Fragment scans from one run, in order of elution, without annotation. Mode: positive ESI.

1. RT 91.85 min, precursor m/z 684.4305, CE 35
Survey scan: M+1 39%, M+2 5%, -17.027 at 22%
281.006 [23]
331.398 [28]
335.302 [43]
376.651 [35]
419.450 [28]
429.721 [36]
435.896 [27]
439.404 [21]
457.043 [49]
487.593 [59]
488.499 [69]
495.437 [25]
513.477 [37]
517.197 [33]
525.523 [33]
533.122 [23]
535.547 [26]
571.428 [38]
622.654 [28]
624.785 [25]
639.538 [32]
640.812 [51]
649.802 [96]
651.553 [38]
655.499 [21]
657.602 [21]
666.823 [42]
667.636 [100]

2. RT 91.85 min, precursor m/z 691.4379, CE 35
267.243 [3]
339.319 [2]
413.239 [17]
439.248 [13]
440.334 [19]
441.452 [6]
491.379 [41]
492.356 [100]
493.350 [27]
519.559 [11]
527.452 [3]
529.482 [5]
655.017 [3]
655.785 [2]
672.577 [5]
673.516 [12]

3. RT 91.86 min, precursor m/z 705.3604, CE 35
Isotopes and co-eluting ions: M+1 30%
351.009 [10]
377.438 [8]
409.257 [9]
419.201 [13]
436.297 [9]
455.201 [39]
491.437 [23]
492.254 [10]
507.250 [100]
508.421 [17]
517.302 [9]
531.547 [11]
533.476 [22]
561.503 [9]
576.930 [9]
590.558 [42]
605.423 [10]
608.520 [14]
638.786 [10]
639.637 [12]
645.259 [14]
646.558 [9]
647.658 [16]
656.135 [23]
657.210 [29]
661.692 [17]
687.443 [51]
688.464 [80]

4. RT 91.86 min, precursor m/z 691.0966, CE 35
413.147 [7]
439.278 [15]
440.276 [18]
441.243 [3]
491.383 [44]
492.370 [100]
493.372 [18]
519.479 [5]
528.347 [3]
529.661 [3]
672.463 [10]
673.587 [6]

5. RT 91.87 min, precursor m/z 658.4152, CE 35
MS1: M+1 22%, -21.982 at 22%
399.266 [10]
429.231 [6]
450.325 [5]
470.342 [6]
471.302 [7]
487.276 [8]
502.481 [5]
506.221 [6]
509.798 [8]
511.315 [5]
517.517 [100]
525.361 [5]
532.256 [5]
533.554 [5]
562.459 [6]
565.712 [9]
577.228 [8]
584.358 [6]
590.636 [6]
597.085 [6]
602.575 [7]
608.967 [9]
614.486 [8]
622.283 [6]
626.502 [10]
639.556 [57]
640.529 [88]
641.572 [7]

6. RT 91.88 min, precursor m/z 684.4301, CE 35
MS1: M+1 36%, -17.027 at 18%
205.071 [9]
313.948 [9]
323.358 [13]
333.281 [10]
349.269 [8]
351.410 [8]
354.408 [14]
363.404 [19]
416.286 [9]
429.718 [8]
470.313 [10]
473.362 [13]
474.472 [11]
477.219 [10]
487.456 [19]
503.523 [8]
505.464 [27]
529.697 [11]
545.477 [10]
571.422 [8]
584.382 [8]
600.555 [10]
627.290 [16]
633.717 [10]
636.493 [12]
639.491 [11]
646.071 [14]
667.357 [100]

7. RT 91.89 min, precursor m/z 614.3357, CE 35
287.138 [10]
295.128 [17]
344.201 [10]
399.178 [10]
425.517 [13]
427.308 [9]
428.429 [11]
431.822 [12]
441.403 [16]
457.386 [12]
474.153 [11]
480.286 [10]
503.682 [10]
513.524 [10]
523.582 [13]
525.549 [13]
548.526 [10]
552.292 [9]
567.593 [16]
568.394 [14]
569.560 [21]
570.376 [13]
577.273 [13]
578.427 [20]
586.142 [12]
595.435 [96]
596.556 [100]
597.463 [22]

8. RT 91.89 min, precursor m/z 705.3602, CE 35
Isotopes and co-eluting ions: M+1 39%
455.291 [23]
456.199 [8]
491.299 [29]
492.364 [15]
507.256 [100]
508.396 [21]
516.676 [6]
518.332 [8]
532.517 [9]
533.368 [13]
537.358 [9]
545.378 [7]
561.549 [12]
572.544 [8]
590.496 [20]
608.531 [10]
646.492 [8]
647.485 [13]
656.498 [13]
657.415 [17]
659.555 [12]
661.393 [8]
662.495 [9]
669.415 [9]
670.277 [6]
687.417 [61]
688.518 [34]
689.480 [11]

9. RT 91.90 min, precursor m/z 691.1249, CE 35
413.263 [7]
439.251 [12]
440.371 [17]
441.276 [3]
491.345 [48]
492.387 [100]
493.409 [15]
519.336 [4]
528.393 [3]
672.588 [5]
673.605 [3]

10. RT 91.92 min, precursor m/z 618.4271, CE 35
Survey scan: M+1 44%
207.131 [15]
209.122 [13]
221.174 [28]
225.093 [17]
233.209 [26]
255.183 [23]
270.235 [20]
271.197 [15]
273.205 [13]
275.158 [14]
282.254 [16]
289.252 [15]
297.291 [13]
299.317 [14]
313.213 [13]
327.319 [14]
360.422 [16]
381.353 [14]
383.334 [29]
399.261 [15]
414.274 [24]
490.444 [27]
564.530 [15]
567.444 [21]
582.455 [92]
583.564 [17]
600.458 [100]
601.408 [45]

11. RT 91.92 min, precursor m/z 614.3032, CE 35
211.254 [8]
212.936 [10]
282.161 [26]
283.287 [19]
408.477 [9]
433.991 [10]
446.740 [9]
463.295 [16]
483.229 [12]
490.279 [9]
497.385 [10]
501.383 [9]
509.324 [9]
510.406 [8]
539.471 [17]
541.643 [11]
553.304 [16]
554.510 [11]
555.412 [26]
567.321 [8]
568.484 [13]
572.524 [9]
578.887 [10]
579.545 [11]
581.553 [23]
595.390 [100]
596.612 [88]
597.459 [12]

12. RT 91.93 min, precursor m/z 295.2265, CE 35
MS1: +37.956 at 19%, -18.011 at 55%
277.192 [100]

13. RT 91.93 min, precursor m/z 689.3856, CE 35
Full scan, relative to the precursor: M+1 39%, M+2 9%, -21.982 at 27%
439.298 [23]
440.372 [4]
491.373 [100]
492.482 [28]

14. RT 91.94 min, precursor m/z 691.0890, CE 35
413.274 [11]
439.298 [16]
440.323 [27]
441.382 [4]
491.454 [51]
492.391 [100]
493.363 [18]
519.478 [6]
672.449 [7]
673.524 [4]

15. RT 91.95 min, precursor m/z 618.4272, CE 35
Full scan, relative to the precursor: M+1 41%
209.091 [13]
221.063 [32]
225.210 [17]
233.092 [40]
235.254 [14]
247.184 [16]
249.217 [15]
255.295 [36]
269.279 [14]
285.340 [16]
287.219 [20]
289.210 [18]
299.339 [15]
322.353 [17]
360.341 [17]
365.411 [19]
383.306 [28]
384.436 [13]
399.286 [18]
414.467 [31]
457.495 [14]
477.491 [15]
490.450 [36]
567.541 [18]
582.436 [100]
583.548 [44]
600.459 [86]
601.513 [55]

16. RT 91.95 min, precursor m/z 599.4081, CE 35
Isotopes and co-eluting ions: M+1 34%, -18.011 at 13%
211.123 [8]
221.102 [13]
222.156 [16]
225.044 [10]
233.152 [8]
237.129 [8]
252.934 [7]
332.241 [7]
341.331 [8]
359.318 [11]
364.284 [8]
378.348 [12]
383.248 [8]
392.228 [9]
393.271 [12]
416.470 [8]
494.519 [7]
503.609 [14]
508.291 [88]
509.398 [13]
526.407 [8]
555.114 [21]
557.229 [7]
564.530 [15]
565.397 [15]
568.768 [7]
582.508 [100]
583.499 [98]

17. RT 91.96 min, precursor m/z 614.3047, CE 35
282.325 [19]
283.262 [13]
311.303 [10]
313.312 [10]
336.367 [10]
363.317 [12]
369.246 [12]
382.086 [10]
386.403 [13]
418.487 [12]
423.248 [11]
445.345 [11]
455.781 [20]
479.255 [10]
496.834 [13]
526.366 [19]
539.494 [23]
541.606 [10]
555.366 [13]
557.361 [11]
567.227 [15]
568.798 [13]
577.732 [14]
578.563 [20]
585.742 [9]
595.495 [100]
596.466 [63]
597.349 [14]

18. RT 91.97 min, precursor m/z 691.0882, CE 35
413.303 [8]
439.316 [15]
440.322 [16]
441.328 [3]
491.365 [44]
492.339 [100]
493.410 [15]
519.481 [4]
528.416 [2]
672.561 [5]
673.521 [2]

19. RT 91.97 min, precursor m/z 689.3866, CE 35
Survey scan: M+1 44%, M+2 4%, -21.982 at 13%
439.267 [26]
440.296 [6]
491.341 [100]
492.453 [35]
672.620 [2]

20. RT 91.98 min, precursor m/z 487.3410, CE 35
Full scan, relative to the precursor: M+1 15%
145.110 [10]
159.062 [8]
163.141 [8]
173.222 [10]
181.143 [16]
215.163 [13]
223.207 [6]
225.168 [7]
233.188 [6]
251.124 [8]
253.188 [7]
255.189 [11]
289.332 [8]
297.118 [8]
311.331 [8]
349.243 [7]
375.355 [52]
377.411 [24]
389.390 [11]
395.349 [66]
413.345 [24]
429.491 [6]
431.302 [83]
433.526 [6]
441.221 [6]
443.408 [5]
451.379 [8]
469.323 [100]

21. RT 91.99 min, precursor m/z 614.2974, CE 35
267.116 [12]
279.208 [12]
283.310 [16]
305.306 [12]
343.015 [17]
347.754 [10]
355.073 [10]
365.195 [16]
385.273 [13]
405.295 [13]
419.288 [11]
424.659 [10]
443.859 [12]
455.156 [12]
501.280 [25]
521.404 [11]
525.619 [14]
553.504 [16]
554.309 [14]
567.556 [11]
568.551 [37]
571.242 [10]
577.557 [27]
581.488 [14]
583.302 [12]
595.397 [100]
596.482 [93]
597.578 [11]

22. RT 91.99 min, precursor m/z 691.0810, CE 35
413.349 [10]
439.264 [14]
440.322 [17]
441.321 [2]
491.389 [39]
492.365 [100]
493.345 [16]
519.463 [6]
672.431 [5]

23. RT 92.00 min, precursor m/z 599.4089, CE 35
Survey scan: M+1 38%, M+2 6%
207.127 [7]
209.036 [8]
220.981 [19]
233.211 [7]
281.279 [7]
305.274 [9]
311.296 [8]
319.373 [8]
327.398 [8]
333.301 [7]
366.380 [7]
392.314 [8]
414.665 [11]
415.348 [8]
431.411 [8]
489.676 [8]
491.473 [7]
508.468 [67]
509.327 [23]
527.346 [7]
540.460 [7]
554.523 [7]
555.258 [11]
564.615 [25]
565.530 [15]
569.974 [7]
582.542 [70]
583.430 [100]

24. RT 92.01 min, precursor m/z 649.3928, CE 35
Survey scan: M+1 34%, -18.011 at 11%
225.274 [7]
234.993 [7]
309.280 [7]
323.310 [6]
353.086 [6]
385.180 [6]
399.294 [6]
403.167 [6]
450.159 [6]
455.074 [8]
463.356 [6]
471.324 [8]
487.428 [28]
529.723 [7]
543.917 [6]
545.266 [6]
551.555 [9]
557.321 [9]
561.319 [7]
569.690 [10]
585.003 [7]
586.701 [7]
589.378 [10]
602.989 [15]
603.600 [9]
613.345 [12]
630.645 [43]
631.499 [100]

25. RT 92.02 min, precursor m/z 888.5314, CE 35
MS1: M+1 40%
365.377 [32]
366.247 [26]
440.180 [31]
449.422 [33]
455.282 [25]
520.441 [25]
529.868 [30]
554.351 [31]
594.511 [44]
655.442 [36]
659.701 [66]
673.390 [72]
685.541 [33]
710.455 [52]
745.632 [36]
771.069 [28]
774.794 [40]
775.599 [40]
787.463 [43]
808.389 [33]
829.252 [44]
842.245 [27]
843.384 [24]
851.363 [33]
860.697 [24]
863.363 [48]
869.563 [100]
870.514 [57]

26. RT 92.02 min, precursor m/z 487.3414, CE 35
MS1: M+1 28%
145.080 [7]
163.149 [9]
171.218 [5]
173.109 [5]
181.060 [11]
195.080 [6]
199.056 [9]
215.194 [11]
227.258 [6]
255.146 [14]
289.248 [9]
297.226 [7]
301.312 [7]
349.390 [6]
359.443 [6]
367.327 [6]
375.226 [36]
377.354 [33]
385.332 [7]
389.322 [15]
395.417 [76]
413.337 [22]
431.271 [100]
441.187 [10]
443.414 [7]
451.487 [17]
459.361 [6]
469.416 [81]

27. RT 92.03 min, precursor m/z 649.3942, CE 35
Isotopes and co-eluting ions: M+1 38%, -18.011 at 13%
197.027 [9]
250.773 [11]
371.127 [9]
397.258 [10]
401.466 [14]
407.688 [13]
413.357 [12]
414.385 [10]
422.340 [9]
441.171 [12]
463.439 [12]
487.472 [23]
493.409 [14]
503.415 [16]
505.469 [13]
533.340 [23]
549.325 [12]
557.321 [12]
585.563 [13]
591.542 [13]
592.552 [19]
595.530 [10]
603.086 [10]
613.132 [30]
616.449 [13]
630.826 [40]
631.584 [100]
632.589 [18]

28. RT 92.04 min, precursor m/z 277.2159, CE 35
93.082 [12]
95.079 [16]
106.998 [15]
121.026 [28]
135.082 [42]
147.027 [19]
149.125 [59]
159.074 [12]
161.115 [26]
163.193 [41]
165.051 [19]
171.159 [14]
173.115 [13]
175.079 [24]
177.060 [17]
179.157 [16]
185.197 [12]
189.072 [12]
193.127 [12]
195.124 [13]
199.168 [15]
207.161 [25]
217.159 [14]
221.247 [37]
231.262 [32]
235.162 [34]
241.170 [69]
259.214 [100]

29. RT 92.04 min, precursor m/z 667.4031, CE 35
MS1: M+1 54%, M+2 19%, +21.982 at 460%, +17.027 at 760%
283.338 [13]
287.065 [46]
305.010 [12]
332.948 [14]
336.294 [13]
345.286 [12]
375.454 [18]
391.044 [12]
395.120 [15]
421.376 [11]
487.403 [18]
501.219 [13]
517.055 [23]
531.748 [14]
533.361 [15]
535.217 [32]
555.834 [12]
566.750 [15]
583.535 [17]
597.710 [16]
606.604 [32]
607.677 [47]
609.734 [48]
610.585 [16]
631.620 [17]
637.820 [22]
648.762 [100]
649.666 [100]

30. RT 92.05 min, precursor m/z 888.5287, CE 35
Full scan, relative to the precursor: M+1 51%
373.279 [13]
435.244 [15]
472.240 [15]
498.437 [21]
549.407 [13]
553.567 [16]
562.101 [22]
572.618 [12]
575.297 [22]
609.627 [25]
617.029 [24]
630.226 [12]
659.402 [44]
667.708 [17]
673.525 [44]
725.615 [30]
747.522 [22]
758.711 [17]
770.496 [12]
774.616 [18]
811.912 [28]
834.180 [13]
841.711 [38]
842.894 [40]
843.685 [15]
851.801 [14]
869.809 [100]
870.700 [56]

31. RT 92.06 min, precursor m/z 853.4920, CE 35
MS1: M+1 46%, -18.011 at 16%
324.891 [18]
455.548 [9]
468.331 [11]
480.350 [13]
495.463 [10]
507.532 [27]
516.100 [14]
539.614 [14]
553.183 [9]
556.265 [13]
575.561 [14]
606.519 [12]
621.446 [15]
667.658 [14]
673.165 [20]
681.721 [10]
717.632 [9]
727.394 [15]
742.780 [36]
747.854 [17]
768.572 [16]
800.258 [17]
807.670 [11]
809.660 [30]
816.349 [11]
818.170 [12]
834.165 [24]
835.522 [100]

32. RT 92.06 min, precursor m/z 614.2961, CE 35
212.865 [6]
221.082 [7]
223.176 [8]
299.320 [9]
307.136 [6]
336.246 [8]
370.818 [9]
391.463 [7]
431.912 [11]
433.448 [6]
445.335 [10]
468.265 [7]
497.516 [6]
507.275 [7]
522.685 [7]
523.478 [7]
539.144 [7]
554.074 [8]
555.206 [6]
564.841 [10]
566.853 [9]
567.974 [19]
569.370 [12]
577.556 [16]
581.617 [18]
595.358 [100]
596.467 [52]
597.302 [8]

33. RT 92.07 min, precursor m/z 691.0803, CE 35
413.259 [9]
439.265 [13]
440.307 [15]
441.415 [4]
491.378 [43]
492.386 [100]
493.407 [11]
519.341 [5]
672.523 [5]
673.625 [2]

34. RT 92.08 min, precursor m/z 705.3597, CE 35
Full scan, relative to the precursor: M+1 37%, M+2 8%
394.386 [3]
427.022 [4]
428.654 [3]
429.408 [3]
455.159 [6]
507.620 [5]
508.536 [12]
509.414 [12]
531.819 [5]
572.587 [33]
573.539 [4]
590.371 [100]
591.549 [11]
605.431 [3]
606.168 [3]
607.604 [11]
608.499 [30]
618.935 [3]
643.278 [3]
649.284 [4]
657.283 [4]
661.450 [5]
663.236 [7]
670.491 [3]
675.541 [5]
687.798 [3]
688.500 [28]
689.694 [18]

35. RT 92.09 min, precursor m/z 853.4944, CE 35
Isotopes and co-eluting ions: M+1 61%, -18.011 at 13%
351.661 [47]
417.333 [27]
472.899 [34]
543.284 [30]
553.440 [28]
567.311 [34]
590.575 [36]
599.389 [28]
604.592 [27]
620.039 [49]
639.462 [31]
641.782 [35]
657.624 [35]
679.642 [44]
691.612 [47]
709.743 [63]
713.497 [29]
727.489 [32]
752.634 [31]
781.711 [41]
782.753 [41]
791.695 [35]
795.711 [41]
807.739 [53]
809.724 [38]
821.201 [40]
834.725 [77]
835.627 [100]

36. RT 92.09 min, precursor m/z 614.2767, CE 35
249.235 [9]
282.288 [11]
283.254 [8]
287.250 [8]
295.287 [9]
321.325 [8]
349.178 [8]
351.229 [7]
407.174 [7]
417.377 [10]
432.130 [14]
447.419 [11]
467.036 [10]
480.556 [8]
482.960 [11]
521.383 [27]
539.502 [16]
551.068 [7]
555.565 [9]
567.331 [9]
568.407 [34]
577.091 [8]
578.565 [15]
581.507 [11]
585.570 [10]
595.488 [100]
596.464 [55]
597.302 [19]

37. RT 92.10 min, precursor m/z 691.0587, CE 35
413.398 [7]
439.215 [13]
440.305 [18]
441.298 [4]
491.370 [40]
492.345 [100]
493.440 [17]
519.445 [6]
672.436 [2]
673.346 [2]

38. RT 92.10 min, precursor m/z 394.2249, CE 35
153.068 [2]
278.163 [36]
296.121 [100]
348.356 [4]
375.241 [4]
376.286 [5]

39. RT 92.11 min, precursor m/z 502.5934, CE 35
213.988 [7]
277.278 [9]
284.921 [8]
311.221 [21]
331.293 [39]
340.371 [18]
353.104 [9]
385.314 [7]
403.437 [9]
413.844 [8]
434.206 [7]
435.029 [7]
441.079 [6]
442.197 [7]
445.385 [8]
446.274 [19]
448.438 [11]
449.346 [9]
453.121 [16]
455.308 [8]
456.256 [13]
458.954 [8]
466.420 [13]
467.104 [7]
475.403 [10]
479.533 [6]
484.389 [100]
485.389 [57]

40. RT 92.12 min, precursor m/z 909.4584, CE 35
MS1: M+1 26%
433.294 [6]
515.257 [8]
534.803 [7]
541.804 [7]
573.322 [9]
585.901 [7]
613.390 [7]
626.746 [8]
631.459 [100]
646.756 [17]
663.684 [7]
683.853 [18]
684.660 [10]
697.406 [27]
729.824 [5]
731.182 [7]
747.295 [6]
753.719 [7]
779.646 [6]
824.669 [7]
832.210 [5]
850.720 [6]
851.684 [16]
863.577 [13]
872.704 [7]
890.687 [39]
891.684 [22]
892.762 [6]

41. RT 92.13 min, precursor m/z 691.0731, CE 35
413.298 [7]
439.268 [15]
440.385 [20]
441.341 [2]
491.437 [40]
492.386 [100]
493.450 [17]
519.497 [5]
672.476 [3]
673.609 [3]

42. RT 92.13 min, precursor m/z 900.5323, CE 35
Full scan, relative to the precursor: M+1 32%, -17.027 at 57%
334.692 [10]
383.043 [6]
482.586 [6]
501.386 [6]
520.678 [7]
525.374 [12]
587.602 [9]
621.661 [6]
633.672 [8]
727.754 [7]
741.771 [6]
756.275 [12]
765.563 [21]
766.469 [12]
768.808 [6]
771.729 [6]
774.360 [15]
785.323 [13]
787.574 [8]
817.946 [9]
819.110 [7]
838.329 [6]
839.510 [6]
853.384 [6]
856.105 [23]
856.920 [6]
881.835 [100]
882.918 [32]

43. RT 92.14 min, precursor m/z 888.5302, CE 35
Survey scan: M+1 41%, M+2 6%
350.378 [20]
421.472 [28]
529.368 [84]
545.519 [15]
596.388 [19]
611.466 [18]
665.660 [16]
673.230 [43]
673.904 [42]
674.556 [16]
700.721 [15]
708.665 [21]
733.481 [22]
737.292 [15]
754.563 [17]
759.487 [14]
774.348 [18]
777.313 [17]
787.878 [16]
791.582 [19]
797.710 [19]
829.598 [16]
843.854 [16]
845.808 [22]
853.408 [15]
866.354 [23]
870.689 [100]
871.662 [80]

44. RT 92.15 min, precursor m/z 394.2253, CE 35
278.153 [33]
296.104 [100]
348.310 [4]
376.390 [3]

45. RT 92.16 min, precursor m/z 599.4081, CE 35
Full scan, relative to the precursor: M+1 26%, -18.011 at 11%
203.231 [11]
207.016 [5]
209.144 [11]
221.092 [38]
233.225 [7]
237.237 [6]
281.273 [11]
299.242 [7]
327.105 [7]
351.243 [6]
359.299 [6]
364.665 [9]
377.438 [8]
387.465 [10]
391.360 [22]
401.477 [8]
405.435 [7]
415.024 [12]
423.456 [8]
427.360 [7]
441.282 [10]
489.416 [6]
507.381 [100]
539.280 [7]
553.258 [6]
563.390 [22]
580.651 [30]
581.520 [84]

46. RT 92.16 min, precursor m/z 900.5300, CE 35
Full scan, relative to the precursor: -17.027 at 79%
425.425 [18]
492.185 [17]
495.249 [19]
528.425 [16]
572.553 [18]
573.516 [13]
577.612 [16]
584.898 [13]
599.353 [18]
607.237 [16]
648.292 [14]
659.495 [36]
674.461 [13]
679.758 [15]
727.692 [17]
737.486 [30]
758.547 [13]
766.044 [17]
773.660 [17]
778.663 [14]
809.472 [19]
811.728 [12]
837.743 [12]
840.832 [12]
841.680 [15]
864.744 [21]
881.716 [100]
882.802 [26]

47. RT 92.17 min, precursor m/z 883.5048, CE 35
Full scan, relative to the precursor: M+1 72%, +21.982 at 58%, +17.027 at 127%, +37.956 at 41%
392.167 [17]
435.401 [18]
467.201 [17]
501.370 [23]
503.397 [34]
519.024 [15]
601.067 [15]
603.399 [18]
647.327 [26]
651.311 [21]
665.611 [56]
683.359 [25]
684.698 [29]
716.657 [18]
721.509 [30]
739.712 [16]
743.612 [27]
745.628 [29]
749.746 [22]
751.990 [35]
769.051 [33]
783.505 [25]
824.494 [23]
837.210 [37]
839.053 [38]
847.542 [52]
864.913 [100]
865.768 [54]

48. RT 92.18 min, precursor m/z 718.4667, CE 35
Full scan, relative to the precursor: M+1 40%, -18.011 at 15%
331.039 [20]
333.389 [19]
341.347 [18]
349.336 [30]
405.467 [41]
406.338 [17]
491.420 [24]
493.049 [55]
549.621 [21]
553.225 [38]
560.455 [18]
568.406 [24]
583.297 [81]
591.486 [49]
592.348 [22]
603.480 [20]
605.562 [19]
625.459 [26]
626.476 [23]
644.680 [17]
649.739 [23]
659.539 [22]
660.595 [18]
672.585 [18]
673.986 [17]
699.637 [100]
700.527 [73]
701.513 [45]

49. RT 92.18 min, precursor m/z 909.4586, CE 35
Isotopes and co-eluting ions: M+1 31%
520.393 [17]
577.828 [25]
596.594 [19]
631.287 [92]
646.639 [33]
654.932 [24]
682.437 [32]
683.564 [31]
684.664 [21]
697.527 [100]
709.273 [25]
746.713 [24]
747.473 [31]
759.272 [16]
763.785 [15]
775.611 [17]
778.106 [17]
786.619 [16]
790.175 [17]
835.718 [18]
845.272 [16]
849.035 [29]
855.545 [21]
866.433 [15]
872.295 [19]
873.269 [15]
890.773 [76]
891.635 [28]

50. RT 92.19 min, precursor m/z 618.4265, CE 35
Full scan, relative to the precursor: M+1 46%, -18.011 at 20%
203.087 [11]
209.261 [10]
221.173 [21]
225.257 [11]
233.126 [16]
237.061 [12]
247.071 [11]
255.279 [16]
261.192 [13]
269.219 [10]
273.044 [9]
287.186 [9]
289.331 [10]
347.248 [9]
361.403 [12]
383.331 [8]
414.297 [9]
457.373 [10]
477.405 [34]
490.585 [20]
525.440 [32]
559.458 [11]
564.589 [10]
567.411 [18]
581.918 [21]
582.563 [43]
599.525 [54]
600.523 [100]

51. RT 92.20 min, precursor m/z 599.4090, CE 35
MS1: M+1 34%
221.150 [33]
247.239 [5]
281.278 [6]
303.312 [5]
331.304 [5]
335.372 [4]
341.300 [5]
359.316 [8]
361.275 [6]
365.319 [5]
369.204 [7]
373.299 [5]
377.219 [8]
387.276 [9]
391.334 [11]
405.429 [6]
415.349 [8]
417.195 [7]
419.283 [6]
423.332 [16]
427.359 [9]
441.468 [7]
493.396 [6]
507.463 [100]
526.641 [5]
563.461 [15]
580.385 [20]
581.464 [70]

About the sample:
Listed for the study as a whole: Petroselinum crispum, blank sample
MS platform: LTQ-FT (Thermo Fisher Scientific)
Sample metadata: organism: Petroselinum crispum; treatment: cultivation shelf grown; cultivar: Paramount
Project: LC-MS analysis of parsley
Repository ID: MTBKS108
